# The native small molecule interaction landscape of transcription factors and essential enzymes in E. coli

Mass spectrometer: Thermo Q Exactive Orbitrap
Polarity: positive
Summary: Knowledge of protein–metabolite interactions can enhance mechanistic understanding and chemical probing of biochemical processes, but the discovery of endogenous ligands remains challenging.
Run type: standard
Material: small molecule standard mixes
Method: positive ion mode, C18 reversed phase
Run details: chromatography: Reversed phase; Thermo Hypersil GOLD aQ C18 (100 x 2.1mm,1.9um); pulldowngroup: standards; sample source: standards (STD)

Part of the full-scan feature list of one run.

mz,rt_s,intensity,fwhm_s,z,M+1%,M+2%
330.209,184,7.8e4,42,-,-,-
232.028,184,7.4e4,5,-,-,-
321.022,184,6.3e4,6,-,-,-
406.993,184,6.1e4,4,-,-,-
392.902,184,5.4e4,4,-,-,-
361.049,184,4.6e4,6,-,-,-
356.948,184,4.1e4,5,-,-,-
400.925,184,4.0e4,6,-,-,-
170.097,184,2.8e4,19,-,-,-
155.060,185,3.8e5,5,-,-,-
377.001,185,3.3e5,4,-,-,-
362.986,185,3.3e5,4,-,-,-
335.015,185,2.7e5,4,-,-,-
420.942,185,2.4e5,4,-,-,-
403.041,185,2.2e5,4,-,-,-
397.048,185,2.1e5,4,-,-,-
259.039,185,2.1e5,4,-,-,-
246.972,185,1.6e5,4,-,-,-
377.043,185,1.5e5,4,-,-,-
419.970,185,1.4e5,4,-,-,-
410.913,185,1.2e5,4,-,-,-
388.048,185,1.0e5,4,-,-,-
411.064,185,1.0e5,4,-,-,-
195.053,185,1.0e5,5,-,-,-
302.036,185,8.3e4,5,-,-,-
264.983,185,8.1e4,4,-,-,-
260.997,185,7.7e4,4,-,-,-
333.224,185,7.4e4,68,-,-,-
406.963,185,6.6e4,5,-,-,-
384.960,185,6.1e4,5,-,-,-
330.030,185,4.8e4,4,-,-,-
179.058,185,3.9e4,4,-,-,-
422.841,185,2.8e4,20,-,-,-
293.129,186,3.4e5,4,1,19,-
266.011,186,2.3e5,4,-,-,-
338.889,186,2.0e5,6,-,-,-
361.001,186,1.9e5,6,-,-,-
358.037,186,1.7e5,3,-,-,-
411.941,186,1.4e5,5,-,-,-
167.084,186,1.3e5,4,-,-,-
347.032,186,1.3e5,4,-,-,-
188.068,186,1.1e5,4,-,-,-
331.040,186,1.0e5,6,-,-,-
494.958,186,1.0e5,4,-,-,-
284.021,186,7.7e4,4,-,-,-
340.927,186,7.5e4,5,-,-,-
152.071,186,7.3e4,4,-,-,-
344.948,186,7.3e4,7,-,-,-
268.049,186,6.9e4,4,-,-,-
247.008,186,6.1e4,5,-,-,-
256.004,186,5.5e4,5,-,-,-
313.148,186,4.6e4,49,-,-,-
164.964,186,4.5e4,5,-,-,-
359.993,186,4.5e4,4,-,-,-
292.882,186,4.5e4,5,-,-,-
370.898,186,4.3e4,5,-,-,-
223.944,186,3.2e4,18,-,-,-
323.147,186,2.9e4,8,-,-,-
239.000,187,3.7e5,7,-,-,-
270.972,187,3.6e5,6,-,-,-
310.894,187,3.2e5,6,-,-,-
222.989,187,2.8e5,6,-,-,-
294.920,187,2.8e5,187,-,-,-
238.964,187,2.3e5,7,-,-,-
227.013,187,2.1e5,7,-,-,-
194.997,187,2.1e5,6,-,-,-
192.958,187,2.0e5,6,-,-,-
212.985,187,1.9e5,7,-,-,-
427.051,187,1.7e5,10,1,20,-
241.988,187,1.7e5,6,-,-,-
183.023,187,1.5e5,8,-,-,-
355.892,187,1.5e5,6,-,-,-
220.953,187,1.4e5,6,-,-,-
192.979,187,1.4e5,64,-,-,-
326.938,187,1.4e5,6,-,-,-
328.904,187,1.4e5,7,-,-,-
252.980,187,1.3e5,8,-,-,-
370.915,187,1.3e5,6,-,-,-
358.964,187,1.3e5,7,-,-,-
208.974,187,1.1e5,5,-,-,-
197.039,187,1.1e5,7,-,-,-
199.018,187,9.7e4,7,-,-,-
312.980,187,9.3e4,5,-,-,-
324.909,187,9.0e4,5,-,-,-
384.077,187,8.9e4,6,-,-,-
369.908,187,8.5e4,7,-,-,-
176.963,187,8.3e4,5,-,-,-
301.029,187,8.3e4,4,-,-,-
206.995,187,8.3e4,169,-,-,-
291.011,187,8.2e4,6,-,-,-
241.016,187,7.8e4,13,-,-,-
354.904,187,7.6e4,7,-,-,-
340.954,187,7.1e4,7,-,-,-
330.990,187,7.0e4,5,-,-,-
256.975,187,6.8e4,9,-,-,-
342.918,187,5.8e4,24,-,-,-
255.966,187,5.8e4,6,-,-,-
241.001,187,5.7e4,5,-,-,-
276.995,187,4.8e4,4,-,-,-
208.097,187,4.1e4,8,-,-,-
263.058,187,4.1e4,5,-,-,-
251.000,187,3.6e4,6,-,-,-
227.022,187,3.5e4,5,-,-,-
213.007,188,1.0e5,8,-,-,-
351.017,188,6.7e4,5,-,-,-
318.191,188,4.0e4,13,-,-,-
346.871,188,3.4e4,4,-,-,-
253.144,188,2.9e4,5,-,-,-
212.870,188,2.9e4,6,-,-,-
236.025,189,4.3e4,8,-,-,-
270.859,189,3.1e4,6,-,-,-
274.934,191,3.1e4,5,-,-,-
380.829,191,2.8e4,6,-,-,-
266.980,192,9.4e4,17,-,-,-
231.048,192,3.0e4,5,-,-,-
166.614,193,2.8e5,57,2,14,-
196.112,193,2.3e5,72,-,-,-
328.871,193,1.8e5,64,-,-,-
342.887,193,1.5e5,8,-,-,-
259.047,193,9.6e4,6,-,-,-
321.045,193,8.3e4,5,-,-,-
293.062,193,7.4e4,5,-,-,-
282.920,193,7.1e4,18,-,-,-
288.913,193,6.0e4,115,-,-,-
361.191,193,5.3e4,6,-,-,-
280.927,193,5.1e4,13,-,-,-
194.097,193,4.7e4,51,-,-,-
192.962,193,4.2e4,6,-,-,-
163.061,193,4.1e4,9,-,-,-
194.961,193,3.6e4,30,-,-,-
439.881,193,2.9e4,9,-,-,-
436.181,194,3.8e5,6,1,14,-
573.126,194,2.9e5,4,-,-,-
431.026,194,2.8e5,4,-,-,-
463.053,194,2.6e5,4,-,-,-
518.072,194,2.4e5,4,1,21,-
360.967,194,2.3e5,5,-,-,-
173.961,194,2.2e5,8,-,-,-
229.070,194,2.2e5,4,-,-,-
508.087,194,2.1e5,4,-,-,-
327.038,194,2.1e5,5,-,-,-
245.070,194,1.9e5,6,-,-,-
415.055,194,1.9e5,4,-,-,-
433.092,194,1.8e5,4,-,-,-
636.979,194,1.8e5,4,-,-,-
459.098,194,1.7e5,5,-,-,-
250.894,194,1.6e5,110,-,-,-
597.033,194,1.5e5,4,-,-,-
489.052,194,1.5e5,4,-,-,-
396.131,194,1.4e5,5,-,-,-
562.978,194,1.3e5,4,-,-,-
243.031,194,1.3e5,6,-,-,-
262.916,194,1.1e5,51,-,-,-
449.038,194,1.1e5,5,-,-,-
443.047,194,1.1e5,4,-,-,-
348.128,194,1.0e5,4,-,-,-
495.043,194,1.0e5,4,-,-,-
590.973,194,9.4e4,4,-,-,-
227.059,194,9.2e4,5,-,-,-
337.110,194,9.1e4,5,-,-,-
201.139,194,8.0e4,7,-,-,-
203.128,194,6.9e4,4,-,-,-
213.021,194,4.7e4,10,-,-,-
329.202,194,4.7e4,13,-,-,-
235.049,194,4.6e4,59,-,-,-
213.233,194,4.3e4,60,-,-,-
355.070,195,3.5e5,5,-,-,-
431.042,195,3.5e5,4,-,-,-
481.115,195,2.9e5,4,-,-,-
178.062,195,2.9e5,5,-,-,-
667.154,195,2.7e5,4,-,-,-
474.961,195,2.6e5,5,-,-,-
345.112,195,2.4e5,4,-,-,-
389.035,195,2.4e5,5,-,-,-
461.053,195,2.3e5,5,-,-,-
468.973,195,2.2e5,5,-,-,-
177.055,195,2.0e5,5,-,-,-
313.086,195,1.8e5,4,-,-,-
295.049,195,1.7e5,5,-,-,-
161.060,195,1.6e5,5,-,-,-
478.949,195,1.3e5,4,-,-,-
353.032,195,1.3e5,4,-,-,-
342.040,195,1.2e5,4,-,-,-
343.011,195,1.1e5,6,-,-,-
556.912,195,1.0e5,4,-,-,-
361.022,195,9.7e4,4,-,-,-
473.990,195,9.5e4,4,-,-,-
399.076,195,9.3e4,5,-,-,-
446.922,195,9.3e4,4,-,-,-
189.055,195,9.2e4,4,-,-,-
464.933,195,9.1e4,4,-,-,-
205.050,195,9.0e4,4,-,-,-
422.968,195,8.2e4,4,-,-,-
277.037,195,8.0e4,4,-,-,-
380.019,195,7.9e4,4,-,-,-
454.995,195,7.0e4,4,-,-,-
310.860,195,6.8e4,10,-,-,-
253.107,195,6.3e4,5,-,-,-
208.073,195,5.8e4,4,-,-,-
541.168,195,5.0e4,4,-,-,-
295.078,195,4.1e4,4,-,-,-
247.863,195,4.0e4,28,-,-,-
179.000,195,3.7e4,22,-,-,-
269.248,195,3.5e4,27,-,-,-
238.872,195,3.2e4,14,-,-,-
371.024,196,3.9e5,5,-,-,-
371.042,196,3.7e5,5,1,19,37
175.039,196,3.3e5,5,-,-,-
440.979,196,3.0e5,5,-,-,-
261.073,196,2.5e5,4,-,-,-
313.059,196,2.4e5,5,-,-,-
454.956,196,2.3e5,5,-,-,-
325.077,196,2.3e5,5,-,-,-
191.070,196,2.1e5,5,-,-,-
346.998,196,2.0e5,4,-,-,-
162.067,196,1.9e5,4,-,-,-
561.128,196,1.8e5,4,-,-,-
162.091,196,1.6e5,4,-,-,-
327.075,196,1.5e5,4,-,-,-
310.013,196,1.3e5,5,-,-,-
516.954,196,1.3e5,5,-,-,-
311.021,196,1.3e5,5,-,-,-
355.031,196,1.2e5,4,-,-,-
223.060,196,1.2e5,4,-,-,-
338.009,196,1.1e5,4,-,-,-
334.014,196,1.1e5,4,-,-,-
245.047,196,8.8e4,7,-,-,-
290.926,196,8.7e4,160,-,-,-
668.679,196,8.4e4,13,3,61,-
328.987,196,8.1e4,3,-,-,-
195.102,196,8.0e4,3,-,-,-
365.071,196,7.6e4,4,-,-,-
366.003,196,6.5e4,4,-,-,-
291.897,196,5.5e4,9,-,-,-
315.053,196,4.8e4,24,-,-,-
379.086,196,4.2e4,6,-,-,-
197.116,196,3.8e4,65,-,-,-
160.990,196,3.2e4,14,-,-,-
213.112,197,3.6e4,13,-,-,-
192.175,198,5.9e4,12,-,-,-
212.870,198,3.1e4,5,-,-,-
431.100,199,3.7e4,4,-,-,-
300.886,199,3.6e4,5,-,-,-
196.883,199,3.2e4,4,-,-,-
310.915,200,1.1e5,39,-,-,-
254.925,200,4.6e4,67,-,-,-
220.906,200,3.5e4,24,-,-,-
281.887,200,3.4e4,17,-,-,-
199.097,200,3.3e4,4,-,-,-
322.881,200,3.1e4,4,-,-,-
236.948,200,2.8e4,5,-,-,-
365.836,200,2.8e4,5,-,-,-
441.067,201,2.3e5,12,1,24,-
404.174,201,5.0e4,12,-,-,-
320.831,201,4.6e4,5,-,-,-
270.859,201,3.1e4,5,-,-,-
228.946,201,2.9e4,5,-,-,-
210.973,202,1.3e5,64,-,-,-
668.346,202,6.4e4,18,-,-,-
608.161,202,3.6e4,6,-,-,-
256.264,202,3.1e4,26,-,-,-
270.113,203,3.2e5,5,-,-,-
224.128,203,2.5e5,322,-,-,-
252.102,203,1.9e5,5,-,-,-
473.090,203,1.1e5,3,-,-,-
276.245,203,5.5e4,6,-,-,-
195.088,203,3.0e4,9,-,-,-
331.030,204,3.9e5,4,-,-,-
299.058,204,3.8e5,5,-,-,-
403.133,204,3.5e5,4,-,-,-
263.000,204,3.2e5,5,-,-,-
235.005,204,3.2e5,4,-,-,-
378.940,204,3.1e5,5,-,-,-
326.045,204,2.8e5,5,-,-,-
287.107,204,2.7e5,4,-,-,-
284.034,204,2.4e5,5,-,-,-
388.918,204,2.4e5,5,-,-,-
312.030,204,2.1e5,4,-,-,-
283.048,204,2.1e5,5,-,-,-
269.060,204,2.0e5,5,-,-,-
297.048,204,1.9e5,5,-,-,-
393.944,204,1.7e5,5,-,-,-
208.990,204,1.6e5,6,-,-,-
340.990,204,1.6e5,5,-,-,-
403.048,204,1.5e5,4,-,-,-
370.907,204,1.5e5,5,-,-,-
259.076,204,1.5e5,5,-,-,-
241.065,204,1.5e5,4,-,-,-
219.010,204,1.4e5,4,-,-,-
412.962,204,1.4e5,5,-,-,-
307.066,204,1.4e5,5,-,-,-
408.971,204,1.3e5,4,-,-,-
458.949,204,1.2e5,4,-,-,-
220.990,204,1.2e5,4,-,-,-
269.070,204,1.2e5,4,-,-,-
355.005,204,1.1e5,4,-,-,-
298.050,204,1.1e5,5,-,-,-
397.975,204,1.1e5,5,-,-,-
239.077,204,1.1e5,4,-,-,-
373.016,204,1.1e5,4,-,-,-
301.086,204,1.1e5,4,-,-,-
333.058,204,1.0e5,5,-,-,-
249.061,204,1.0e5,5,-,-,-
340.061,204,9.8e4,4,-,-,-
390.914,204,9.4e4,4,-,-,-
262.029,204,9.0e4,4,-,-,-
223.005,204,9.0e4,4,-,-,-
216.069,204,8.8e4,6,-,-,-
223.055,204,8.7e4,4,-,-,-
273.042,204,8.5e4,18,-,-,-
391.034,204,8.5e4,5,-,-,-
423.110,204,8.4e4,4,-,-,-
192.995,204,8.2e4,4,-,-,-
191.015,204,8.1e4,4,-,-,-
396.951,204,8.1e4,4,-,-,-
211.005,204,7.8e4,5,-,-,-
212.985,204,7.6e4,6,-,-,-
295.027,204,7.6e4,5,-,-,-
424.962,204,7.4e4,4,-,-,-
418.967,204,6.7e4,5,-,-,-
366.996,204,6.6e4,4,-,-,-
209.026,204,6.5e4,4,-,-,-
468.910,204,6.3e4,5,-,-,-
206.045,204,5.4e4,6,-,-,-
341.069,204,5.0e4,5,-,-,-
225.006,204,4.9e4,4,-,-,-
497.862,204,4.2e4,4,-,-,-
402.932,204,3.8e4,4,-,-,-
177.993,204,2.9e4,15,-,-,-
474.905,205,9.7e4,7,-,-,-
590.967,205,8.9e4,4,-,-,-
286.958,205,8.9e4,4,-,-,-
434.984,205,5.6e4,5,-,-,-
541.168,205,5.4e4,7,-,-,-
400.959,205,3.6e4,4,-,-,-
405.014,205,3.5e4,4,-,-,-
279.232,205,3.4e4,14,-,-,-
387.002,206,1.3e5,9,-,-,-
402.976,206,1.2e5,8,-,-,-
353.032,206,9.8e4,6,-,-,-
227.128,206,9.2e4,16,-,-,-
284.961,206,8.4e4,4,-,-,-
469.278,206,7.8e4,5,-,-,-
356.969,206,7.2e4,8,-,-,-
456.894,206,5.0e4,7,-,-,-
377.044,206,4.4e4,6,-,-,-
471.240,206,4.1e4,6,-,-,-
187.005,206,4.0e4,15,-,-,-
335.022,207,2.2e5,6,-,-,-
273.077,207,4.6e4,17,-,-,-
276.269,207,4.5e4,5,-,-,-
319.049,207,3.2e4,4,-,-,-
309.228,207,3.1e4,4,-,-,-
483.108,208,1.6e5,4,-,-,-
467.144,208,1.5e5,4,-,-,-
167.086,208,1.4e5,9,-,-,-
220.033,208,1.2e5,3,-,-,-
497.085,208,1.2e5,4,-,-,-
599.005,208,9.0e4,4,-,-,-
242.058,208,6.6e4,3,-,-,-
256.170,208,5.7e4,7,-,-,-
165.070,208,5.7e4,20,-,-,-
270.859,208,2.9e4,10,-,-,-
329.069,210,1.0e5,6,-,-,-
221.048,210,4.3e4,6,-,-,-
427.122,211,7.9e4,5,-,-,-
167.143,211,5.9e4,8,-,-,-
285.078,211,4.5e4,16,-,-,-
492.998,212,3.2e4,6,-,-,-
191.070,213,3.7e5,5,1,15,-
265.016,213,3.4e5,4,-,-,-
261.061,213,3.0e5,4,-,-,-
289.073,213,2.6e5,6,-,-,-
221.961,213,1.6e5,5,-,-,-
297.006,213,1.2e5,5,-,-,-
221.997,213,1.1e5,4,-,-,-
422.969,213,1.1e5,4,-,-,-
292.014,213,1.0e5,5,-,-,-
237.021,213,9.6e4,5,-,-,-
455.081,213,8.8e4,13,-,-,-
255.008,213,7.9e4,5,-,-,-
185.772,213,7.9e4,4,-,-,-
342.993,213,7.8e4,5,-,-,-
193.086,213,7.8e4,7,-,-,-
549.048,213,7.1e4,4,-,-,-
334.014,213,6.2e4,4,-,-,-
281.047,213,5.2e4,5,-,-,-
326.876,213,3.0e4,5,-,-,-
239.037,213,2.9e4,5,-,-,-
295.049,214,2.7e5,5,-,-,-
387.056,214,1.4e5,9,-,-,-
374.981,214,1.0e5,12,-,-,-
259.085,214,9.6e4,6,-,-,-
257.047,214,6.7e4,10,-,-,-
368.785,214,6.6e4,93,-,-,-
220.112,214,6.3e4,4,-,-,-
225.110,214,5.9e4,9,-,-,-
241.075,214,4.6e4,5,-,-,-
335.061,214,3.8e4,4,-,-,-
231.048,214,3.0e4,16,-,-,-
